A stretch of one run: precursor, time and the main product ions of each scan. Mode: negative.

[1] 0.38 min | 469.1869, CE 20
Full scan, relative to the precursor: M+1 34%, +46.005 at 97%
<mzs>213.0147 213.1331 200.1169 306.1224 149.0598 133.0668 227.1471 321.1195 226.0981 135.0855 309.1477 244.1398 285.1332 137.0554 191.1043 172.0451 229.1208 159.0803 213.0847 322.1485 156.0579 278.1396 283.0965 253.1230 325.1809 109.0365 284.1089 131.0839 190.1028 323.1936 225.0936 105.0749 174.0714 209.0906 133.1051 244.0965</mzs>
<intensities>100.00 55.97 53.41 38.88 36.75 33.75 32.47 30.76 29.06 25.63 25.21 23.51 23.07 22.65 20.94 19.23 18.80 18.38 18.38 18.38 17.95 17.95 16.66 16.23 16.23 15.81 15.81 15.38 15.38 15.38 14.53 14.10 14.10 13.68 13.25 13.25</intensities>

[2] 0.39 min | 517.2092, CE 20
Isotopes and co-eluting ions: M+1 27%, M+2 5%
<mzs>200.9851 165.0110</mzs>
<intensities>100.00 66.65</intensities>

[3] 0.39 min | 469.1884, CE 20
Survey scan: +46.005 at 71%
<mzs>469.1869 283.1008 250.0840 213.2097 161.1016 307.1185 271.1389 307.1004 306.0856 299.1673 253.1454 136.0541 143.9434 170.8867 244.1179 379.1831 395.1868 219.0587 135.0848 182.0748 187.0687 107.0529 141.0907 172.0790 261.0713 336.1819 199.1045 320.1687 159.0866 213.1262 263.1026 166.0736 291.1286 297.1828 381.1855 147.0789</mzs>
<intensities>100.00 55.42 35.16 33.69 27.91 18.84 16.66 15.94 14.14 13.40 13.05 12.68 12.68 11.96 11.96 11.96 11.96 11.60 10.87 10.87 10.87 10.51 10.51 10.14 10.14 10.14 10.00 9.78 9.42 9.06 9.06 8.70 8.70 8.70 8.70 8.33</intensities>

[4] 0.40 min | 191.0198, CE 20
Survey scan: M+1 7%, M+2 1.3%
<mzs>111.0067</mzs>
<intensities>100.00</intensities>

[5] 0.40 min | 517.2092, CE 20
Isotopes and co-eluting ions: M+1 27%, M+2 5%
<mzs>292.8398 442.7514 221.1158 371.6566 513.6653</mzs>
<intensities>100.00 95.85 58.35 41.67 41.67</intensities>

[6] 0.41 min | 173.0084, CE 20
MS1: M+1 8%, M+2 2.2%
<mzs>173.0561</mzs>
<intensities>100.00</intensities>

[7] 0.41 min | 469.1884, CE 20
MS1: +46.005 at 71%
<mzs>288.1678 239.1046 199.1128 177.0920 270.9046 135.0750 124.0559 137.0997 249.0824 258.1641 148.0598 295.1799 198.0672 290.0912 253.1728 168.9937 197.0715 241.1050 163.0757 187.0745 274.1761 164.0803 205.0962 278.1432 120.0528 337.1442 229.1277 172.0474 381.7066 121.0728 189.0483 285.7973 384.0363 111.0414 119.0811 306.1257</mzs>
<intensities>100.00 98.88 85.55 82.23 66.65 64.45 44.43 43.33 43.33 39.99 38.89 38.89 33.33 33.33 32.23 30.00 30.00 30.00 28.88 28.88 28.88 27.78 27.78 27.78 26.66 26.66 25.56 24.44 24.44 23.33 23.33 23.33 23.33 22.22 22.22 22.22</intensities>

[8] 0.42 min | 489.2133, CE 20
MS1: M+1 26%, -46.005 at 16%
<mzs>342.8907 270.9015 272.8942 226.9072 272.8664 409.2146 222.9102 246.1199 301.8730 298.8680 223.9212 300.8697 310.1662 267.9015 333.1258 156.9017 228.9542 296.9055 329.9274</mzs>
<intensities>100.00 65.58 45.68 39.60 38.57 27.42 23.85 18.79 14.21 13.20 12.18 12.18 12.18 11.68 10.66 10.15 9.64 9.64 9.14</intensities>

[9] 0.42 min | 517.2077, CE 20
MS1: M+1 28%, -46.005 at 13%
<mzs>335.3253 328.7932 278.8580</mzs>
<intensities>100.00 79.98 70.02</intensities>

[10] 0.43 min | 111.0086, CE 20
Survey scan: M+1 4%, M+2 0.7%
<mzs>111.0099</mzs>
<intensities>100.00</intensities>

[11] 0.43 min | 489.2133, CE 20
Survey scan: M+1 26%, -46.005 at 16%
<mzs>312.9040 311.9007 374.8192 270.8904 230.8760 266.9030 227.8861 269.9082 225.8496 167.9902 267.9123 177.0888 300.8664 226.9015 186.8984 197.9145 223.9249 285.7892</mzs>
<intensities>100.00 65.67 44.43 40.41 38.38 34.35 26.27 26.27 25.24 23.23 23.23 21.22 21.22 20.20 19.19 19.19 19.19 18.18</intensities>

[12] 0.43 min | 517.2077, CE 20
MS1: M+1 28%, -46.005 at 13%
<mzs>443.2068 144.0823 292.8374 273.8681</mzs>
<intensities>100.00 97.31 47.29 25.68</intensities>

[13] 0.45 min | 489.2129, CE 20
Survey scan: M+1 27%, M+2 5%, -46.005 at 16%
<mzs>300.8745 243.9243 196.8976 226.9124 227.9323 243.8840 245.8918 273.8687 229.8812</mzs>
<intensities>100.00 34.11 27.91 27.91 25.59 17.05 15.50 15.50 13.95</intensities>

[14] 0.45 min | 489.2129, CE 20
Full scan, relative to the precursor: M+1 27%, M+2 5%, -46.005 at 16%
<mzs>270.9067 221.9005 194.9763 230.8698 298.9039 357.8966 342.8802 415.8266 221.9397 256.8896 311.8967 225.8796 265.9170 300.8819 315.8994 196.9013 198.9162 312.9134 271.8905</mzs>
<intensities>100.00 40.50 27.49 24.00 24.00 23.50 15.50 15.50 14.00 13.50 12.50 12.00 12.00 12.00 10.50 10.00 10.00 10.00 9.00</intensities>

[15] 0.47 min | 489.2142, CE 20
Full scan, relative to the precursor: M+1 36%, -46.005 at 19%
<mzs>270.8960 267.9191 227.8877 198.9183 256.8672 199.8734 311.8906 228.8922 272.9079 226.9039 299.9034 271.9056 184.8893 312.9195</mzs>
<intensities>100.00 79.83 51.76 45.63 38.60 27.20 25.44 23.69 22.81 21.94 21.94 17.55 15.80 15.80</intensities>

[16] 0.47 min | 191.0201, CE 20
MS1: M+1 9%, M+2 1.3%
<mzs>111.0048</mzs>
<intensities>100.00</intensities>

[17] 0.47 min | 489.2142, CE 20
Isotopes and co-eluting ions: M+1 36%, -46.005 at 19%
<mzs>270.8971 232.8621 283.8992 225.8794 241.8841 265.8975 228.8860 311.9027 186.8783 211.9139 267.9153 272.8708 300.8741 158.8876 198.9147 227.8792 312.9094 196.9009 356.9014 184.8914 286.9196</mzs>
<intensities>100.00 81.84 61.82 36.35 26.37 25.46 24.55 24.55 22.73 22.73 21.81 21.81 19.09 18.18 18.18 18.18 18.18 17.27 17.27 16.37 16.37</intensities>

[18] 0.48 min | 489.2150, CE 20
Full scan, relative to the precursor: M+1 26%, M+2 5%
<mzs>271.9047 270.9006 298.8662 226.9183 200.9212 149.0635 272.8792 311.8951 247.8844 332.8250 329.9153 355.8828 255.9053 183.8912 244.9050 267.9410 198.9198 272.9121</mzs>
<intensities>100.00 52.00 37.89 34.35 26.76 16.66 16.16 15.66 15.15 15.15 12.12 12.12 11.11 10.61 10.61 10.10 9.09 9.09</intensities>

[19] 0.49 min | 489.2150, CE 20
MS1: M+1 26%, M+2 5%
<mzs>184.9145 158.9432 239.9228 241.8817 268.9183 270.8981 265.7932 315.8894 355.9060 209.9267 226.9186 228.8803 229.8966 171.9482 124.9530 227.8847</mzs>
<intensities>100.00 91.06 83.59 65.67 65.67 53.71 46.26 46.26 46.26 44.78 44.78 44.78 43.29 40.31 26.86 26.86</intensities>

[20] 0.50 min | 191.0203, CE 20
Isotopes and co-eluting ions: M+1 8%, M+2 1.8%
<mzs>111.0086</mzs>
<intensities>100.00</intensities>

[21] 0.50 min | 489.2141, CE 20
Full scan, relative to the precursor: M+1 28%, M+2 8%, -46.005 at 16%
<mzs>267.9107 267.9318 228.8937 229.8894 300.8767 397.8846 241.9201 254.8679 340.9126 227.8734 272.8927 241.8783 224.9007 221.9004 270.9135 299.0051</mzs>
<intensities>100.00 53.27 46.00 37.01 33.01 29.00 27.00 24.00 24.00 22.00 22.00 21.00 20.00 18.01 18.01 18.01</intensities>

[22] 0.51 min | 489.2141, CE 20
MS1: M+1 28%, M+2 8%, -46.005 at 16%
<mzs>125.0935 228.8832 270.8892 300.8908 195.8903 128.9746 271.9186 227.8648 227.8853</mzs>
<intensities>100.00 31.79 27.15 20.53 15.89 15.23 14.58 13.90 13.24</intensities>

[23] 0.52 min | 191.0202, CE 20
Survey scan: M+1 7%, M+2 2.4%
<mzs>111.0078</mzs>
<intensities>100.00</intensities>

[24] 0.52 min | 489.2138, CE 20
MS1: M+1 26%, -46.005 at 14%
<mzs>342.8853 228.8846 223.9302 184.8973 267.9189 265.9321 270.9128 312.9094 241.9359 340.8836 355.9025 227.8736 225.9278 291.8832</mzs>
<intensities>100.00 68.95 49.51 47.58 37.87 29.13 29.13 26.22 23.30 21.36 21.36 19.42 17.48 17.48</intensities>

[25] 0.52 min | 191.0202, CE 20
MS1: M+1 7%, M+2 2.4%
<mzs>111.0139</mzs>
<intensities>100.00</intensities>

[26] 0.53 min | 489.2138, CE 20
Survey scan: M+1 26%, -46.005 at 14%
<mzs>270.9022 355.8945 211.8839 443.7386 228.8912 256.8988 186.9184 211.8658 300.8680 386.8606 293.9048 444.7435 198.9124</mzs>
<intensities>100.00 23.35 15.23 14.72 13.20 11.68 11.17 10.15 10.15 10.15 9.64 9.64 9.14</intensities>

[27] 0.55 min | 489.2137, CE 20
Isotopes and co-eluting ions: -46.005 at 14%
<mzs>226.8987 270.9058 272.8862 312.9116 219.9032 200.8995 270.8821 198.9185 228.8739 222.9108 257.8735 300.8743 220.0352 228.8973</mzs>
<intensities>100.00 80.57 50.68 43.07 41.67 22.22 20.84 18.75 18.75 17.36 17.36 14.59 13.89 13.89</intensities>

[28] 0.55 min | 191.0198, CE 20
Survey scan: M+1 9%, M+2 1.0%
<mzs>163.0011</mzs>
<intensities>100.00</intensities>

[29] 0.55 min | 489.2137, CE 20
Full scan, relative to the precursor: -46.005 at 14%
<mzs>352.8138 198.9019 297.8700 227.8797 158.8807 242.9061 156.9022 270.8971 167.8745 272.8877 321.8817 356.8986 226.8847 226.8980 300.8699</mzs>
<intensities>100.00 98.19 76.22 39.62 31.71 22.56 21.95 17.08 15.25 14.64 12.81 12.81 11.58 10.97 10.97</intensities>

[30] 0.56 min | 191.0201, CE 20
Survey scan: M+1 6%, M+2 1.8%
<mzs>111.0129</mzs>
<intensities>100.00</intensities>

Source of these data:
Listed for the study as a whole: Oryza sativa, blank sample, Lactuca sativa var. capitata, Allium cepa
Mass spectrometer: Waters Xevo G2 Q-Tof
Sample: biomaterial provider: Hoshi University; tissue: fruit storage parenchyma(fruit flesh), septum; organism: Citrus sphaerocarpa
Study: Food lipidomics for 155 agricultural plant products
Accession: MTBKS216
